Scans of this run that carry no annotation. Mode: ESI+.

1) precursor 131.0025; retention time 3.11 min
[
86.100[100],
79.000[91],
131.003[85],
93.023[78],
84.017[69],
100.998[56],
85.007[47],
122.021[47],
88.982[46],
88.953[45],
94.013[44],
108.987[44],
115.966[44],
127.005[43],
104.007[42],
113.970[41],
97.014[37],
82.981[36]
]

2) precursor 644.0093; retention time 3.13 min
[
644.008[100],
376.235[12],
581.798[11],
532.468[11],
605.239[11],
153.103[11],
337.755[10],
403.112[10],
459.955[10],
629.218[10],
111.013[9],
185.055[9],
246.981[9],
496.019[9],
502.396[9],
512.349[9],
383.942[8],
453.090[8]
]

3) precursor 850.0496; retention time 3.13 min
[
808.000[100],
850.050[21],
675.977[15],
299.944[12],
536.374[12],
620.260[11],
543.962[10],
790.001[10],
193.982[9],
693.990[9],
622.028[8],
390.821[8],
227.931[8],
175.989[8],
676.967[8],
809.022[8],
580.824[7],
155.984[7]
]

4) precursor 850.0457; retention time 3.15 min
[
807.999[100],
850.048[25],
675.975[19],
808.991[17],
709.168[9],
599.930[9],
780.894[7],
399.798[7],
389.961[7],
464.505[7],
507.494[7],
140.074[6],
221.948[6],
345.003[6],
162.973[6],
320.912[6],
245.939[6],
672.496[6]
]

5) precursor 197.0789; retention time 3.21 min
[
197.081[100],
123.044[35],
172.986[14],
192.140[11],
154.966[11],
151.096[10],
169.018[10],
163.014[9],
139.036[9],
125.037[8],
188.060[8],
189.997[8],
93.071[8],
115.966[8],
150.993[8],
152.060[8],
187.032[8],
173.099[7]
]

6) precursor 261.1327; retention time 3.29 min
[
261.133[100],
243.127[12],
168.974[11],
193.010[11],
149.016[10],
204.005[10],
196.973[9],
205.035[9],
223.051[9],
223.011[8],
251.065[8],
84.083[8],
152.009[8],
171.010[8],
150.016[7],
194.020[7],
200.945[7],
250.010[7]
]

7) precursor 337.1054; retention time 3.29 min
[
337.104[100],
291.888[22],
149.010[20],
310.867[15],
109.058[15],
228.867[14],
229.060[14],
128.942[13],
238.026[13],
210.870[13],
259.030[13],
294.956[13],
288.924[12],
317.118[12],
181.939[11],
242.107[11],
181.081[11],
222.944[10]
]

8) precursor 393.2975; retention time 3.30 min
[
393.301[100],
260.990[14],
358.184[11],
209.078[11],
126.980[10],
137.102[10],
322.964[10],
204.121[10],
243.026[10],
374.845[10],
131.004[9],
264.977[9],
301.971[9],
376.943[9],
149.021[9],
285.173[9],
84.080[8],
181.924[8]
]

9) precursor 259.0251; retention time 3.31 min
[
223.049[100],
131.003[44],
166.978[27],
184.988[19],
139.006[18],
83.090[16],
202.993[15],
100.970[15],
149.005[14],
200.064[14],
213.026[14],
217.019[14],
233.031[14],
112.994[12],
136.920[12],
237.953[12],
194.995[12],
200.981[11]
]

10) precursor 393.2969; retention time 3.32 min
[
247.868[100],
347.186[95],
329.174[71],
169.967[70],
235.051[70],
344.066[67],
279.980[63],
290.137[62],
266.108[60],
281.025[60],
215.076[52],
283.883[52],
307.204[51],
221.047[49],
209.080[48],
365.194[45],
251.077[44],
311.082[44]
]

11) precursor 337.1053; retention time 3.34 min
[
337.105[100],
260.999[25],
263.015[25],
238.949[23],
115.005[23],
248.910[23],
256.966[23],
330.950[22],
233.870[21],
192.917[20],
222.919[20],
333.257[20],
175.122[19],
123.082[19],
243.967[18],
183.073[18],
284.948[18],
159.961[17]
]

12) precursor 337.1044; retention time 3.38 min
[
337.105[100],
174.073[18],
114.065[14],
223.055[12],
255.047[12],
99.042[12],
137.095[12],
184.929[12],
262.008[12],
177.014[11],
244.055[11],
246.920[11],
253.779[11],
186.017[10],
201.005[10],
269.873[10],
315.148[10],
181.056[10]
]

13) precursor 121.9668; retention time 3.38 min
[
88.026[100],
79.018[81],
121.969[53],
84.017[47],
111.974[40],
89.018[38],
113.961[34],
80.945[33],
107.953[29],
92.899[21]
]

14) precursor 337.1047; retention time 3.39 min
[
337.106[100],
205.066[15],
195.030[15],
245.031[13],
259.963[13],
284.005[13],
181.083[12],
221.977[12],
149.956[12],
218.867[12],
237.029[12],
256.928[12],
117.070[12],
151.011[11],
243.883[11],
245.074[11],
294.995[11],
277.218[11]
]

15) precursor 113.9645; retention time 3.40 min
[
113.965[100],
91.003[76],
100.008[35],
90.951[33],
81.997[16],
95.053[11],
92.999[10],
97.064[10],
98.978[10],
100.030[10],
102.009[9],
100.942[7],
102.957[7],
95.089[6]
]

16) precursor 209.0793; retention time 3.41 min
[
209.078[100],
125.987[17],
84.960[8],
87.981[6],
143.997[6],
202.983[6],
181.027[5],
184.918[5],
169.015[5],
119.020[4],
162.010[4],
127.028[4],
153.055[4],
165.031[4],
123.043[4],
128.984[4],
149.018[4],
96.941[4]
]

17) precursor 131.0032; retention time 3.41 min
[
87.006[100],
112.030[90],
113.968[90],
131.002[67],
90.903[37],
103.026[33],
82.996[33],
93.019[32],
84.017[30],
84.963[30],
113.059[30],
98.946[29],
106.138[27],
107.953[25],
119.026[25],
98.998[24],
121.958[24],
88.009[23]
]

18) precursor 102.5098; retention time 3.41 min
[
88.025[100],
97.029[46],
79.019[43],
84.959[4],
85.006[3],
98.027[3],
84.013[3],
83.933[3],
89.017[3],
75.023[3],
87.952[2]
]

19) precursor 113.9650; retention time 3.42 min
[
113.966[100],
91.003[38],
90.948[35],
92.001[25],
108.961[10],
81.997[9],
85.067[7],
100.005[6],
108.013[6],
83.059[5],
110.937[4],
85.990[2]
]

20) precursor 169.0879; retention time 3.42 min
[
169.087[100],
109.065[73],
123.082[33],
84.962[28],
105.966[24],
146.955[17],
164.995[13],
149.959[12],
167.015[12],
157.020[12],
94.074[12],
155.037[11],
127.073[10],
139.007[10],
160.920[10],
143.080[10],
83.931[10],
87.946[10]
]

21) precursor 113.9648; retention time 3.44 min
[
113.965[100],
91.006[28],
100.945[21],
90.949[21],
100.005[11],
94.996[11],
82.995[10],
85.063[10],
98.960[9],
95.051[9],
86.996[8],
96.044[8],
92.000[8]
]

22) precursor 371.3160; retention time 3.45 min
[
129.056[100],
147.066[73],
255.187[21],
204.020[21],
261.073[20],
129.101[20],
149.015[17],
345.997[17],
101.059[16],
175.119[16],
199.108[16],
241.926[15],
271.963[15],
302.946[15],
349.163[14],
245.019[14],
166.979[13],
203.025[13]
]

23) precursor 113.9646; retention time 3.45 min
[
113.964[100],
90.949[48],
92.001[29],
100.007[28],
97.065[15],
100.943[13],
98.007[10],
91.004[9],
102.013[8],
81.999[7],
103.012[7],
82.019[7],
96.082[7],
84.947[6],
97.969[6],
94.901[6],
108.960[5],
95.087[5]
]

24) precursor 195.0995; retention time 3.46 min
[
195.100[100],
153.949[70],
171.962[36],
109.959[31],
152.953[22],
135.044[13],
154.965[10],
170.970[9],
123.043[9],
177.013[7],
139.076[7],
89.063[6],
167.963[6],
144.960[6],
143.023[6],
181.982[6],
148.002[5],
189.133[5]
]

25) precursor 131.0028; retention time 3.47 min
[
120.028[100],
122.023[99],
88.016[79],
89.943[68],
121.968[64],
87.006[62],
82.005[60],
110.019[59],
84.000[55],
80.993[53],
121.016[53],
100.013[48],
118.926[46],
106.944[45],
85.960[44],
99.011[44],
102.015[41],
116.988[39]
]

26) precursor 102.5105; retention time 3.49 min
[
88.025[100],
79.019[40],
97.030[29],
92.950[4],
80.024[3],
98.031[3],
81.017[2],
99.950[2]
]

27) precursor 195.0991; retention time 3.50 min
[
195.097[100],
153.950[26],
109.957[19],
170.961[19],
138.067[13],
171.962[12],
152.954[9],
169.963[9],
154.938[8],
108.962[7],
143.053[6],
172.968[6],
107.051[5],
125.026[5],
164.075[5],
97.065[5],
98.033[5],
139.038[5]
]

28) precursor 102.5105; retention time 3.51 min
[
88.025[100],
79.019[49],
97.030[34],
80.018[4],
100.031[3],
95.019[3],
90.018[2],
98.025[2],
90.003[2]
]

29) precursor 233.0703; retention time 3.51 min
[
233.072[100],
192.980[41],
223.091[40],
147.036[26],
205.073[23],
187.062[19],
160.937[19],
159.068[18],
200.101[17],
186.071[16],
164.993[16],
134.909[15],
155.109[15],
157.089[15],
228.962[15],
130.983[14],
203.006[14],
148.933[13]
]

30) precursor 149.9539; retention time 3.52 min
[
105.964[100],
131.999[12],
135.045[9],
149.957[9],
108.016[8],
93.025[8],
145.972[8],
107.959[7],
108.927[7],
132.032[6],
133.088[6],
132.958[6],
107.878[6],
138.985[6],
105.035[6],
123.976[6],
131.004[4],
131.106[3]
]

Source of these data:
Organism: Mus musculus
MS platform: maXis 4G
Preparation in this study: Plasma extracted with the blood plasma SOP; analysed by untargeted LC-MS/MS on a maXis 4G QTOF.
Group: germ-free mouse
Data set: Nobel twin study blood plasma
